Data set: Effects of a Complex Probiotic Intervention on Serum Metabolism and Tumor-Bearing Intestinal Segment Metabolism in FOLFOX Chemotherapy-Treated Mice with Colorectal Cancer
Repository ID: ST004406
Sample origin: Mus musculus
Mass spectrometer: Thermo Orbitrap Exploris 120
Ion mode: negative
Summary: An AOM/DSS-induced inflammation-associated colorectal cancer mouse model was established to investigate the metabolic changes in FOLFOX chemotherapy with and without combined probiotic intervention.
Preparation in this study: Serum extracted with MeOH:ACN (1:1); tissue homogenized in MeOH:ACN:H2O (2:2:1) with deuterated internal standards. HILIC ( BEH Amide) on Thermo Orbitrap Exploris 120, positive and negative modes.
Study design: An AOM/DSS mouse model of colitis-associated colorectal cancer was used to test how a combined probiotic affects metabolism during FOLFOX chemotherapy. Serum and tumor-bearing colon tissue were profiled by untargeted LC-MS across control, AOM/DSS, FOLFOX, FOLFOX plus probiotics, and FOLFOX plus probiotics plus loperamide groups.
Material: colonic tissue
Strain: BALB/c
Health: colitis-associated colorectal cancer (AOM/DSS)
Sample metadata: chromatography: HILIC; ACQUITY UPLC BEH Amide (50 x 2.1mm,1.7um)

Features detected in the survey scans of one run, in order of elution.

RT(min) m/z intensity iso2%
1.19 369.059 8.1e5 -
1.19 130.889 3.2e5 -
1.19 342.076 3.0e5 -
1.19 110.024 3.0e5 -
1.19 279.005 2.6e5 -
1.19 379.099 2.5e5 -
1.19 175.013 2.5e5 -
1.19 1105.519 2.0e5 -
1.19 283.092 1.8e5 -
1.19 983.340 1.7e5 -
1.19 257.138 1.6e5 -
1.19 297.121 1.6e5 -
1.19 112.012 1.6e5 -
1.20 205.028 1.0e6 -
1.20 329.232 6.2e5 -
1.20 154.036 5.0e5 -
1.20 365.208 4.0e5 -
1.20 205.035 3.6e5 -
1.20 228.977 3.3e5 -
1.20 277.013 3.3e5 -
1.20 270.074 3.3e5 -
1.20 198.026 3.0e5 -
1.20 172.024 3.0e5 -
1.20 152.035 2.7e5 -
1.20 244.022 2.4e5 -
1.20 257.077 2.2e5 -
1.20 245.077 2.2e5 -
1.20 1034.347 2.0e5 -
1.20 333.206 1.7e5 -
1.20 250.947 1.6e5 -
1.20 245.092 1.5e5 -
1.22 223.996 9.5e5 -
1.22 85.029 8.6e5 -
1.22 240.019 5.8e5 -
1.22 192.989 4.8e5 -
1.22 83.013 4.2e5 -
1.22 174.001 4.1e5 -
1.22 527.322 2.9e5 -
1.22 480.279 2.6e5 -
1.22 840.666 2.2e5 -
1.22 266.921 2.0e5 -
1.22 293.051 2.0e5 -
1.22 209.998 1.9e5 -
1.22 193.024 1.8e5 -
1.22 137.891 1.6e5 -
1.23 92.025 1.4e6 -
1.23 172.004 1.0e6 -
1.23 202.108 9.1e5 -
1.23 229.011 8.3e5 -
1.23 208.001 5.0e5 -
1.23 183.015 4.1e5 -
1.23 225.993 3.8e5 -
1.23 100.012 3.4e5 -
1.23 283.154 3.3e5 -
1.23 210.999 3.0e5 -
1.23 228.980 2.7e5 -
1.23 1017.775 2.6e5 -
1.23 268.918 2.4e5 -
1.23 215.032 2.0e5 -
1.23 243.027 1.9e5 -
1.23 367.208 1.9e5 -
1.23 172.995 1.9e5 -
1.23 223.045 1.8e5 -
1.23 351.216 1.7e5 -
1.24 279.011 5.3e5 -
1.24 199.001 4.5e5 -
1.24 198.017 3.8e5 -
1.24 390.212 3.6e5 -
1.24 329.151 3.4e5 -
1.24 211.108 3.1e5 -
1.24 203.128 3.0e5 -
1.24 245.006 2.5e5 -
1.24 387.192 2.5e5 -
1.24 370.230 2.4e5 -
1.24 266.042 2.3e5 -
1.24 1078.019 2.0e5 -
1.24 917.508 2.0e5 -
1.24 200.998 1.7e5 -
1.24 1158.020 1.7e5 -
1.24 927.674 1.7e5 -
1.24 392.209 1.6e5 -
1.24 319.130 1.6e5 -
1.25 835.341 2.6e5 -
1.25 942.512 2.4e5 -
1.25 176.034 2.4e5 -
1.25 303.012 2.0e5 -
1.25 294.178 1.8e5 -
1.25 329.084 1.5e5 -
1.25 1013.349 1.5e5 -
1.26 946.006 5.1e5 -
1.26 1016.677 3.1e5 -
1.26 837.504 2.9e5 -
1.26 800.672 2.0e5 -
1.26 1051.514 2.0e5 -
1.26 918.507 2.0e5 -
1.26 1011.265 1.8e5 -
1.27 282.085 2.9e5 -
1.27 1053.343 2.9e5 -
1.27 982.008 2.6e5 -
1.27 1105.015 2.4e5 -
1.27 1033.016 2.2e5 -
1.27 1078.515 2.1e5 -
1.27 328.483 2.0e5 -
1.27 1032.350 1.6e5 -
1.28 261.006 4.4e5 -
1.28 838.502 2.6e5 -
1.28 1014.680 2.5e5 -
1.28 1018.010 2.2e5 -
1.28 948.005 2.1e5 -
1.28 945.757 1.6e5 -
1.28 197.044 1.6e5 -
1.29 836.505 2.9e5 -
1.29 317.224 2.6e5 -
1.29 785.664 1.7e5 -
1.29 500.320 1.7e5 -
1.30 943.510 3.0e5 -
1.30 783.668 1.9e5 -
1.30 315.208 1.8e5 -
1.30 930.760 1.7e5 -
1.30 944.759 1.5e5 -
1.32 944.508 4.7e5 -
1.32 339.208 3.0e5 -
1.32 223.976 3.0e5 -
1.32 1049.351 2.4e5 -
1.32 363.207 1.8e5 -
1.33 129.996 1.1e6 -
1.33 236.092 1.1e6 -
1.33 321.093 7.8e5 -
1.33 131.071 3.1e5 -
1.33 335.061 2.2e5 -
1.33 415.178 2.0e5 -
1.33 197.092 1.8e5 -
1.34 213.006 1.9e6 -
1.34 103.003 1.7e6 -
1.34 295.049 1.4e6 -
1.34 405.203 1.3e6 32
1.34 311.023 1.2e6 -
1.34 369.226 1.2e6 -
1.34 162.055 8.9e5 -
1.34 224.056 8.4e5 -
1.34 267.072 7.9e5 -
1.34 96.922 6.7e5 -
1.34 75.008 5.9e5 -
1.34 413.162 4.9e5 -
1.34 431.173 3.4e5 -
1.34 366.012 3.4e5 -
1.34 209.012 3.0e5 -
1.34 347.185 3.0e5 -
1.34 597.302 2.9e5 -
1.34 234.007 2.7e5 -
1.34 553.279 2.7e5 -
1.34 248.091 2.6e5 -
1.34 409.188 2.1e5 -
1.34 339.131 1.9e5 -
1.34 292.069 1.7e5 -
1.34 227.022 1.6e5 -
1.34 261.054 1.6e5 -
1.34 240.063 1.6e5 -
1.34 203.055 1.5e5 -
1.35 816.529 1.8e6 -
1.35 353.232 1.3e6 -
1.35 189.003 9.7e5 -
1.35 844.558 8.9e5 37
1.35 147.029 8.4e5 -
1.35 271.118 8.2e5 -
1.35 497.286 7.9e5 -
1.35 479.276 7.6e5 -
1.35 820.557 7.4e5 45
1.35 528.271 7.3e5 -
1.35 135.970 6.6e5 -
1.35 288.921 6.3e5 -
1.35 304.895 5.7e5 -
1.35 140.986 5.5e5 -
1.35 286.924 5.3e5 -
1.35 324.038 5.0e5 -
1.35 722.511 4.9e5 -
1.35 795.547 4.7e5 -
1.35 315.001 4.7e5 -
1.35 112.896 4.6e5 -
1.35 315.144 4.6e5 -
1.35 282.028 4.3e5 -
1.35 161.008 4.1e5 -
1.35 183.015 3.9e5 -
1.35 796.543 3.9e5 -
1.35 842.544 3.6e5 -
1.35 295.111 3.5e5 -
1.35 266.921 3.4e5 -
1.35 132.900 3.2e5 -
1.35 163.840 3.1e5 -
1.35 276.028 3.1e5 -
1.35 367.044 2.7e5 -
1.35 146.866 2.7e5 -
1.35 250.948 2.6e5 -
1.35 840.529 2.5e5 -
1.35 320.869 2.4e5 -
1.35 309.206 2.4e5 -
1.35 248.034 2.4e5 -
1.35 268.919 2.4e5 -
1.35 137.891 2.3e5 -
1.35 152.883 2.3e5 -
